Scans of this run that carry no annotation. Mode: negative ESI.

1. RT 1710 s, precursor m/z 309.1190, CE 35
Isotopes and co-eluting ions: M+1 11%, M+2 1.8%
263.0778 100.0
217.2002 9.9
146.0452 5.8
245.2097 5.2
143.0011 3.4

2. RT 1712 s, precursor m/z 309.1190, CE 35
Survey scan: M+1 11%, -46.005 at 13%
263.1280 100.0
217.2194 6.7
245.1651 4.7
146.0812 4.5

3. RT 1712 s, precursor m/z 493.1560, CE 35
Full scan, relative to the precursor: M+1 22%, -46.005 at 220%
475.3681 100.0
271.2018 60.7
291.1865 55.1
427.0992 28.6
148.9869 19.8
361.2229 18.4
447.1158 16.2
449.2502 15.7
293.1198 14.7
197.1412 13.8
191.0836 13.2
474.6692 13.0
403.1343 12.1
374.1516 11.7
355.1000 10.2
373.1865 9.9
390.2617 9.2
372.4499 8.9

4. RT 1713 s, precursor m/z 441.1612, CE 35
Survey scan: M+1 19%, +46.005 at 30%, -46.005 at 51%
395.1217 100.0
423.2147 75.2
161.1032 47.4
292.9853 27.7
309.2590 22.2
339.3395 20.8
395.7535 19.0
421.2022 18.3
342.9885 15.9
294.1581 15.5
393.3391 15.2
176.0906 14.0
351.0702 13.3
263.9296 13.1
310.7011 13.1
379.3471 11.5
368.7299 9.9
157.1468 9.4

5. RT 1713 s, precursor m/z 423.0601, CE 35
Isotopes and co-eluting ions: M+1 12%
260.9921 100.0
198.9620 83.1
215.0073 29.6
375.8929 14.4
343.1924 11.6
243.0582 9.7
181.0854 5.5

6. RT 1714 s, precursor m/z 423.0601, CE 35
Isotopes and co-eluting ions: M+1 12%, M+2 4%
261.0479 100.0
199.0237 92.5
215.0624 31.4
343.1224 14.6
375.9156 12.8
242.9959 12.7
181.0719 5.8
358.0216 3.9
163.0834 3.2

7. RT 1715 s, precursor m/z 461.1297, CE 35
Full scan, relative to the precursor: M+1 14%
417.1619 100.0
443.1201 18.6
285.1168 10.8
161.0377 3.9

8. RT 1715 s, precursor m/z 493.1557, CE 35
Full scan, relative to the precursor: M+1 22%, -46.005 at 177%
475.2030 100.0
291.2150 40.4
271.0574 35.9
374.9590 21.6
427.4407 18.7
367.2036 16.0
317.1788 16.0
357.3088 15.0
253.1621 14.2
196.9304 12.3
311.0026 11.6
148.9901 9.0
446.9893 8.1
406.3186 7.2
449.2416 6.6
292.9501 6.3
343.0419 6.2
458.9957 5.0

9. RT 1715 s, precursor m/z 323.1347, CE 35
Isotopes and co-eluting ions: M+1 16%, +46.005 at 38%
143.0626 100.0
178.9542 98.1
160.9914 63.9
113.0269 62.4
119.0008 59.4
293.1400 45.9
305.2314 42.9
100.9096 41.8
130.9890 26.0
125.0624 17.9
148.9136 12.5
219.1704 11.0
279.2072 9.5
263.1918 9.4
237.2345 5.3
307.2406 4.1
154.9237 3.5
296.1363 3.4

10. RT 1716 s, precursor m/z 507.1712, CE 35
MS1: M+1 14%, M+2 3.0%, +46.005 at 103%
459.1153 100.0
489.1163 87.0
293.1243 61.7
471.2300 13.4
461.0708 5.9

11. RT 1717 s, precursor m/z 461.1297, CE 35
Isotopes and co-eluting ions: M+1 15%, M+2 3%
417.2567 100.0
443.1706 18.9
285.1241 12.9
160.9597 3.9

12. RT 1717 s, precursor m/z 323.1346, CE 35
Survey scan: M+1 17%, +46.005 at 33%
143.0632 100.0
178.9089 98.0
305.1618 65.3
112.8833 63.5
118.9610 50.7
161.0439 50.6
293.0379 27.1
101.0000 26.2
237.1449 22.9
219.1628 20.7
130.9892 19.1
279.0219 13.4
295.2642 13.3
124.8581 13.2
263.2744 11.1
148.9785 7.2
260.9462 7.0
215.1880 5.7

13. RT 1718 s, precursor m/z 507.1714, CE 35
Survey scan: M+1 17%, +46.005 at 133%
459.0461 100.0
489.0754 89.4
293.1014 48.3
471.2325 14.5
461.1719 5.0
417.1445 4.3
233.0418 4.0
462.9307 3.9

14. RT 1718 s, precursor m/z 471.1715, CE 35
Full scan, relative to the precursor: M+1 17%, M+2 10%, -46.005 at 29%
453.2112 100.0
353.1160 59.9
411.0915 53.9
174.9771 42.0
295.2100 34.0
156.9624 17.0
160.9601 16.6
425.0961 11.3
365.2661 11.0
277.1782 10.6
435.4068 10.2
307.9584 9.8
336.3713 8.3
427.3183 7.9
342.9446 7.7
391.2152 7.2
166.2159 6.9
413.1586 6.8

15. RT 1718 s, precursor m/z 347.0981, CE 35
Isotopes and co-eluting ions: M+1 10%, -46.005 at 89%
301.1965 100.0
165.9730 46.1
182.0982 13.1
167.1053 11.1
328.0529 11.1
329.0858 4.0
183.1324 3.7
226.1584 3.7

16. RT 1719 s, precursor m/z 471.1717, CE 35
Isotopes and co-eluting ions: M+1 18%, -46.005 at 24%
453.3011 100.0
353.2595 72.4
411.2546 69.1
295.3378 61.3
175.0015 35.3
425.1264 28.3
427.2381 23.4
291.0696 22.9
309.1288 17.8
365.1741 15.1
160.9499 14.7
277.2337 14.0
409.0770 13.4
156.9087 13.1
413.1752 10.9
321.3021 9.6
236.9710 6.6
234.2259 6.1

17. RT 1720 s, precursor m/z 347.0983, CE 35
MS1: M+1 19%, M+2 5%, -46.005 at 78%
301.0822 100.0
166.0461 47.4
182.0756 13.8
167.0888 11.2
328.0287 10.4
329.1098 5.4
183.0971 4.8
225.9823 4.3

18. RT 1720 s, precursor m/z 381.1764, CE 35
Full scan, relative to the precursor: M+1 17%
335.2141 100.0
241.0724 32.3
363.1591 8.2

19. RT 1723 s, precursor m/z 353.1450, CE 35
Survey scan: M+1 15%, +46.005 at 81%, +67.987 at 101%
221.0761 100.0
161.0379 11.6
335.2333 6.4

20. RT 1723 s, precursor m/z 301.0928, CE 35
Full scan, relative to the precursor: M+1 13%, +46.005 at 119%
160.9747 100.0
181.0156 79.6
138.9386 75.3
165.0934 36.8
265.1630 29.7
283.1265 22.1
123.9122 19.6
168.9865 17.6
112.9765 15.1
100.9688 12.5
223.1571 11.5
190.9947 10.1
159.0620 9.4
271.2152 8.6
286.1453 6.9
148.9921 5.8
255.0352 5.6
138.0028 5.4

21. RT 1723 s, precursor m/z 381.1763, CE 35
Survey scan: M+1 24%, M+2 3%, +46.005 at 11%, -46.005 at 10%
335.2688 100.0
240.9682 32.5
363.2010 13.7
336.9545 9.6
309.1820 7.5
349.2159 4.4
261.0940 3.8

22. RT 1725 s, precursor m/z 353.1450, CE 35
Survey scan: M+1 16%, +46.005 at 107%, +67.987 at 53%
221.1592 100.0
161.0356 10.8
335.2277 3.4

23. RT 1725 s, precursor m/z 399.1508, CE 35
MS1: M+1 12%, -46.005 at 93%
353.2791 100.0
237.0157 44.8
381.3424 13.3
339.1620 10.8
267.0433 10.0
265.2343 7.7
279.1115 5.8
160.9570 5.5
266.1696 4.8
363.1966 4.5
219.2046 4.4
234.0284 4.1
367.0596 3.6
273.1208 3.5
355.2424 3.4
354.0578 3.0

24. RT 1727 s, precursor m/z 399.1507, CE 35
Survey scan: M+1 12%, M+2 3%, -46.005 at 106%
353.2602 100.0
237.0208 47.2
381.1379 12.2
265.2505 10.5
266.0663 7.8
267.2161 7.2
219.1542 4.3
193.0974 3.2
161.0116 3.2
316.2209 3.0

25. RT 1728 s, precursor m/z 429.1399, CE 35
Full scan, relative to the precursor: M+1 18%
293.1442 100.0
233.0966 18.9
191.1175 5.4
124.9872 4.5
148.9823 3.8

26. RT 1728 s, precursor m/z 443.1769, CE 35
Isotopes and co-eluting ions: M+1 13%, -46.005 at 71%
425.2470 100.0
397.1112 33.4
156.8104 12.5
251.0359 7.1
368.9655 4.4
327.1229 4.2
383.1800 4.2
347.1042 4.0
359.3193 3.3
249.0055 3.1

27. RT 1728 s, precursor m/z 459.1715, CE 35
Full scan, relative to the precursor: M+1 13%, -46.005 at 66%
413.1858 100.0
341.2073 13.1

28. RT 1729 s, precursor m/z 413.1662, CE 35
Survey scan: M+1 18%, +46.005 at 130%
281.1794 100.0
161.0231 11.5
233.0874 5.5
293.1877 4.0

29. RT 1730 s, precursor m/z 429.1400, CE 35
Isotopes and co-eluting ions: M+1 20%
293.0715 100.0
233.1494 19.1
125.0515 7.1
148.9410 5.6
383.2410 4.1
191.1665 3.8
296.3028 3.7
253.1336 3.2

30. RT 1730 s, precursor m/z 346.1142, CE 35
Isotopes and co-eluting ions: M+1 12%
166.0061 100.0
182.0661 29.4
327.9843 16.8
226.1353 7.7

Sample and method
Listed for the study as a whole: Petroselinum crispum, blank sample
Acquired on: LTQ-FT (Thermo Fisher Scientific)
Sample: organism: Petroselinum crispum; cultivar: Paramount; treatment: greenhouse grown; tissue: shoot
Title: LC-MS analysis of parsley
Repository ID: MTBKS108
